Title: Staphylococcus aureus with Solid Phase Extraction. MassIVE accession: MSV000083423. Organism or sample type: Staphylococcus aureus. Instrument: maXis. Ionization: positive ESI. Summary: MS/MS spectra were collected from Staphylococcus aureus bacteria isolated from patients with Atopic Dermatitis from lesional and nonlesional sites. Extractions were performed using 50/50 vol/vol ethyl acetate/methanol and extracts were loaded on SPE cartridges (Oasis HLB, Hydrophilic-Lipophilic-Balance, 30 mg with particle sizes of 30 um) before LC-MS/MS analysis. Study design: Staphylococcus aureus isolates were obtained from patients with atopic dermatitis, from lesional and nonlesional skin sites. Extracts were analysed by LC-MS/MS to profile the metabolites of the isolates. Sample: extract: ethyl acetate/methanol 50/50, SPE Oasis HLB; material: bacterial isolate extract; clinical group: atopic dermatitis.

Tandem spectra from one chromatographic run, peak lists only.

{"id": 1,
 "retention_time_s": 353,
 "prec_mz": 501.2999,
 "peaks": [[165.0601,52],[232.1434,43],[278.2154,81],[327.1905,112],[337.2576,40],[415.2895,34],[435.8349,45],[441.2258,76],[459.1382,67],[479.0018,58],[486.0380,50],[498.8076,91],[501.3010,999]]}

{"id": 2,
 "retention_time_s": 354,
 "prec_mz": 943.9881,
 "peaks": [[258.1421,672],[332.9709,200],[423.1854,999],[501.2696,690],[501.3108,545],[502.1765,763],[537.4968,581],[550.2468,472],[605.0154,781],[613.1818,654],[666.8322,890],[691.0473,218],[724.0228,436],[768.4466,472],[799.3610,254],[801.0377,981],[941.5573,781]]}

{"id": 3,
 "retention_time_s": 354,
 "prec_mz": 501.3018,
 "peaks": [[328.7852,151],[357.2292,144],[405.1101,199],[420.9200,170],[481.1223,133],[501.3011,999]]}

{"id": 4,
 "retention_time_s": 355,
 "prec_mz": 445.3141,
 "peaks": [[239.9652,141],[261.1059,75],[296.8100,84],[343.2674,121],[367.9708,49],[375.1841,40],[387.0435,82],[393.1790,106],[428.2220,73],[442.3669,31],[443.3001,37],[445.3090,999]]}

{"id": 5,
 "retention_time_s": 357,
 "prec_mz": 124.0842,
 "peaks": [[113.9641,55],[124.0861,999]]}

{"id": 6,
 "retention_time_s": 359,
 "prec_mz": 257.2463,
 "peaks": [[234.0227,153],[240.2359,45],[255.2416,123],[257.2427,999]]}

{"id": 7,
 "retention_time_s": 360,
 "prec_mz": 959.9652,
 "peaks": [[275.0315,304],[275.1180,156],[336.1860,308],[379.9005,174],[381.2422,213],[391.9238,239],[399.1716,139],[429.1542,148],[431.9225,109],[475.0112,182],[497.2842,48],[509.8906,213],[602.9166,226],[615.4308,148],[651.1567,235],[693.3865,187],[934.8705,256],[957.9964,148],[959.9781,999]]}

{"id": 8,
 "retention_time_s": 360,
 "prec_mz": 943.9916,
 "peaks": [[127.0443,141],[302.9756,98],[346.0784,112],[360.9802,57],[530.9672,98],[818.3458,112],[903.0200,69],[903.2336,126],[943.9978,999]]}

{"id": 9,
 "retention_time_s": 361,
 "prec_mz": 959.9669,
 "peaks": [[112.0505,479],[187.1384,328],[257.8714,384],[297.9019,328],[335.1684,208],[335.8898,232],[338.8429,336],[363.2055,392],[418.9569,248],[420.7375,232],[442.0859,344],[490.1604,456],[537.4804,591],[611.0259,240],[644.0175,128],[650.7734,336],[701.9937,472],[754.0239,296],[764.7709,272],[769.9985,280],[792.3782,200],[793.8019,264],[825.9775,431],[901.2519,264],[905.0880,256],[957.8088,344],[957.9834,999],[958.0898,280]]}

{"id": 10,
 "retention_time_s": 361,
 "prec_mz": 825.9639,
 "peaks": [[229.2126,290],[243.9176,155],[258.1483,199],[266.9120,155],[281.1323,199],[286.2434,155],[287.7932,72],[309.1641,231],[313.1823,84],[315.1344,131],[328.1119,88],[331.0580,155],[355.8936,223],[405.2157,127],[428.2134,151],[456.3524,155],[460.2254,191],[466.9870,207],[467.9242,175],[478.3304,48],[486.2405,195],[553.9224,139],[572.3347,60],[581.8425,127],[581.9266,143],[583.9133,163],[693.9535,167],[722.9323,131],[765.0502,127],[822.0161,84],[825.9742,999]]}

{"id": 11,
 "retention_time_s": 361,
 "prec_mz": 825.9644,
 "peaks": [[166.0515,170],[170.9651,127],[212.9170,135],[238.9675,262],[245.8812,162],[245.9305,174],[250.1230,193],[255.9903,177],[263.8961,239],[265.8644,127],[284.1561,154],[299.9219,120],[309.9611,120],[337.9082,150],[340.8975,96],[366.1316,96],[386.9416,154],[391.9460,135],[395.2028,208],[429.8925,185],[446.1407,185],[451.9565,147],[469.7681,73],[469.9129,281],[523.4705,120],[542.2452,116],[563.9404,228],[565.5294,100],[581.9329,208],[582.9298,127],[693.9527,228],[695.9455,150],[730.3604,220],[763.0676,158],[823.0192,143],[825.9639,999]]}

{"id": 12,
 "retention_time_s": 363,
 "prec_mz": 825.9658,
 "peaks": [[176.0942,122],[234.1855,44],[236.9584,173],[247.8792,119],[250.9657,153],[263.9075,187],[266.8820,180],[274.8230,153],[279.0831,245],[284.1540,241],[302.1673,150],[309.8870,153],[324.1647,184],[339.8898,241],[345.8999,109],[351.1767,109],[357.9020,170],[364.9864,85],[375.1278,156],[396.2122,109],[420.1822,156],[437.1755,262],[449.9297,82],[475.2542,109],[514.2699,112],[563.9707,177],[683.4187,75],[693.8903,112],[733.4006,136],[765.4221,99],[825.9677,999]]}

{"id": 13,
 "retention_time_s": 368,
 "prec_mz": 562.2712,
 "peaks": [[182.0440,102],[227.0408,164],[244.0917,193],[283.1868,129],[283.2627,999],[283.7278,44],[284.0917,93],[284.2674,99],[343.2152,96],[402.3555,146],[439.8710,120],[443.0865,91],[482.2590,146],[482.2887,280],[482.3237,473],[483.2809,178],[483.3195,222],[484.2132,50],[484.2761,93],[484.3211,88],[501.0433,58],[560.1783,111],[562.2708,494]]}

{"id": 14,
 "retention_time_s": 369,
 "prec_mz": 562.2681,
 "peaks": [[133.9713,77],[200.0924,83],[219.2210,78],[283.2262,57],[283.2591,999],[284.2445,44],[284.2700,86],[362.0216,65],[389.1152,64],[424.8976,45],[482.2389,61],[482.3150,247],[482.9140,32],[483.3193,51],[484.2740,75],[522.9788,35],[525.0646,74],[543.8973,55],[559.4260,67],[562.2723,273]]}

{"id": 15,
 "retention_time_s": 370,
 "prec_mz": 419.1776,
 "peaks": [[217.0730,328],[221.0467,237],[228.9289,210],[235.9008,302],[321.1460,999],[334.1140,171],[355.1911,302],[378.8567,328]]}

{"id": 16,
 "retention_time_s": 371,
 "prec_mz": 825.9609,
 "peaks": [[244.9276,161],[247.9035,136],[272.1812,156],[284.1514,185],[299.2512,234],[307.9070,253],[315.8961,409],[419.1734,234],[429.3790,117],[437.9404,190],[444.1378,336],[446.1741,307],[466.2242,171],[469.9263,234],[505.2247,107],[517.1573,112],[527.9838,171],[529.2007,229],[576.3046,200],[581.9317,297],[582.9290,185],[693.9407,409],[741.4366,141],[759.0860,200],[780.1796,117],[825.9725,999]]}

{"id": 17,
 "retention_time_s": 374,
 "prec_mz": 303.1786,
 "peaks": [[139.0224,714],[171.0155,999],[237.0874,595]]}

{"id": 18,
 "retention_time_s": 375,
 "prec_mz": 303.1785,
 "peaks": [[140.0284,210],[170.9870,128],[221.0992,142],[239.0884,164],[251.9082,188],[261.8325,117],[267.0436,57],[301.1373,153],[303.1825,999]]}

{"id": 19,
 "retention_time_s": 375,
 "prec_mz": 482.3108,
 "peaks": [[123.1161,28],[164.1207,21],[200.0590,26],[237.2169,29],[244.0774,52],[246.0663,27],[283.2607,999],[284.2665,186],[285.2372,32],[285.2659,21],[288.8111,26],[402.3412,35],[402.3612,33],[448.2721,28],[482.3134,563]]}

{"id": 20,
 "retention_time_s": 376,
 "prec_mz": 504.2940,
 "peaks": [[102.0908,183],[142.0806,36],[169.1341,64],[283.2627,475],[283.8247,22],[284.2337,43],[284.2626,136],[319.9758,35],[330.1033,51],[380.3040,28],[504.2935,999]]}

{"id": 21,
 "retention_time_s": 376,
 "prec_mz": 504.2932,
 "peaks": [[102.0918,78],[210.9618,86],[242.9250,35],[283.2596,655],[284.1296,20],[284.2622,196],[285.2666,38],[336.9633,38],[341.2142,30],[380.3077,16],[380.3349,41],[381.3141,38],[464.0251,54],[488.1358,35],[495.6842,42],[504.2955,999]]}

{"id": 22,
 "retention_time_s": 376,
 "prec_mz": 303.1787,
 "peaks": [[152.9982,252],[229.0892,141],[261.1865,164],[301.1364,999],[303.1809,144]]}

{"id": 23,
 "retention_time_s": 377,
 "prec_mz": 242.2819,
 "peaks": [[200.1591,50],[201.0767,39],[201.1832,165],[201.8622,45],[219.1822,70],[242.2797,999]]}

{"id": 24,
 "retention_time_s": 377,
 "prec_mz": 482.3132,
 "peaks": [[87.0459,98],[229.0488,146],[244.0806,84],[246.0807,86],[283.2579,999],[283.7822,30],[284.2753,298],[304.9471,130],[339.1578,112],[388.3427,75],[402.3058,118],[402.3409,143],[403.3497,55],[444.0195,41],[456.0016,55],[457.1983,84],[479.2503,100],[482.3087,621]]}

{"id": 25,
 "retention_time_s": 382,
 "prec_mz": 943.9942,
 "peaks": [[347.1562,60],[386.9880,88],[614.4783,58],[632.1370,30],[676.1357,63],[689.1565,42],[739.5874,116],[881.2579,46],[940.3808,111],[943.9962,999]]}

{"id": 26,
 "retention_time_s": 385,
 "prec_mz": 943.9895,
 "peaks": [[198.9725,209],[248.0541,209],[272.9472,92],[296.1940,188],[300.9780,142],[320.1739,81],[366.8970,156],[536.3221,142],[620.4999,89],[646.3480,39],[669.3752,106],[671.4596,110],[713.3248,74],[735.5461,128],[926.1431,64],[943.9874,999]]}

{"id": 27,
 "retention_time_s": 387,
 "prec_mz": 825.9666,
 "peaks": [[198.9689,161],[245.8934,131],[247.9315,135],[263.8920,158],[264.8701,181],[266.8880,161],[287.1827,42],[294.1478,161],[298.2632,161],[337.9058,127],[338.1078,138],[341.9319,81],[342.8961,127],[391.0586,161],[423.1675,161],[465.1244,127],[469.9193,246],[475.2276,184],[565.9714,81],[566.2938,192],[581.9160,81],[686.8583,73],[693.9086,131],[693.9629,142],[695.9463,108],[739.3918,158],[767.4816,131],[816.6782,250],[825.9667,999]]}

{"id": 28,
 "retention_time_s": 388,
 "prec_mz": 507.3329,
 "peaks": [[243.1210,100],[341.2152,56],[369.1942,64],[381.2021,42],[388.0861,56],[388.9672,62],[417.0893,74],[421.2227,60],[459.2847,84],[507.3293,999]]}

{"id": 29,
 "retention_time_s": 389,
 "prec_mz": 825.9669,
 "peaks": [[321.9148,262],[335.8908,197],[337.8996,197],[441.9332,106],[467.9097,192],[494.2637,119],[497.2647,131],[545.9543,213],[559.9448,213],[581.9516,344],[583.9122,205],[689.9341,135],[695.9194,70],[702.9402,111],[711.2048,197],[711.9561,156],[728.6035,221],[739.4120,90],[761.4521,180],[769.4784,106],[824.4286,53],[825.9675,999]]}

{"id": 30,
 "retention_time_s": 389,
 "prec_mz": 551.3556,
 "peaks": [[97.1029,92],[171.0627,184],[199.0971,78],[235.2497,151],[236.9540,178],[249.1638,100],[257.7464,62],[259.7630,54],[475.9641,89],[494.8400,113],[510.1982,116],[527.1256,67],[542.8633,62],[549.1864,65],[551.3516,999]]}

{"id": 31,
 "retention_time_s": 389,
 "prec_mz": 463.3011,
 "peaks": [[241.0363,108],[313.9331,77],[461.1284,33],[463.3047,999]]}

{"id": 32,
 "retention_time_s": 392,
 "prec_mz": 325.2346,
 "peaks": [[95.0830,942],[136.0073,699],[199.1684,528],[208.9666,727],[223.2246,856],[266.2596,285],[285.0531,570],[285.2756,999],[307.1836,285],[310.3089,200],[323.2540,300],[323.3561,771]]}

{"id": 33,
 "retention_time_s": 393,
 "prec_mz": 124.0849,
 "peaks": [[123.0463,54],[123.0809,157],[124.0866,999]]}

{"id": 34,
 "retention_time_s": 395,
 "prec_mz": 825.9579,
 "peaks": [[198.9754,126],[228.9129,115],[245.8920,264],[247.8841,199],[263.9021,149],[266.8665,165],[372.9375,145],[411.2297,73],[427.9050,180],[443.2432,138],[469.9225,115],[497.2925,195],[579.0003,80],[579.9240,134],[581.9391,126],[584.9260,176],[693.9448,92],[733.4388,96],[740.4437,77],[761.5081,57],[769.4882,80],[785.9609,138],[821.9902,218],[822.0661,107],[823.0215,134],[824.4310,187],[825.9659,999]]}

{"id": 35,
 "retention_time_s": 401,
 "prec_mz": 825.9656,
 "peaks": [[244.1089,655],[245.8935,999],[248.9214,508],[256.8046,426],[263.9044,868],[266.8877,426],[282.9290,737],[315.1866,819],[339.2341,426],[346.9236,278],[362.8797,622],[431.1740,524],[449.9141,442],[451.2248,475],[461.8982,491],[476.1442,999],[507.1637,606],[530.5641,426],[583.9446,622],[693.9168,458],[739.3444,704],[753.1333,639],[767.4761,557],[824.4022,262]]}

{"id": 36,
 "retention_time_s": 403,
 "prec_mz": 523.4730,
 "peaks": [[109.0977,999],[123.1140,888],[215.1265,814],[498.4955,925],[510.7873,222],[520.9277,370],[521.1536,629],[521.6133,833]]}

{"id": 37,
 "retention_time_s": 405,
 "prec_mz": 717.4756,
 "peaks": [[195.0013,999],[195.9995,124],[283.0929,162],[354.8156,71],[399.2024,114],[400.9490,90],[401.1998,136],[403.1805,83],[508.0965,119],[523.4854,238],[524.4585,45],[545.4443,59],[563.4638,76],[645.4308,76],[653.0835,83],[710.5490,40],[717.4820,576]]}

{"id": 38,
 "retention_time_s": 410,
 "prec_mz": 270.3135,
 "peaks": [[109.0981,999],[125.0710,569],[135.0065,184],[189.1086,661],[191.1854,384],[211.2032,630],[212.1943,646],[229.2112,507]]}

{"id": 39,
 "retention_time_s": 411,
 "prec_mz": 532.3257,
 "peaks": [[102.0901,122],[311.2907,763],[312.2888,110],[339.2609,66],[409.3359,34],[489.0557,36],[489.9322,36],[518.1901,47],[532.3287,999]]}

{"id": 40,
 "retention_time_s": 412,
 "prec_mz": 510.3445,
 "peaks": [[164.1302,22],[200.0515,28],[244.0780,30],[246.0562,21],[311.2930,999],[312.2956,182],[430.3920,34],[431.3906,34],[453.2214,21],[454.2176,27],[510.3419,554]]}
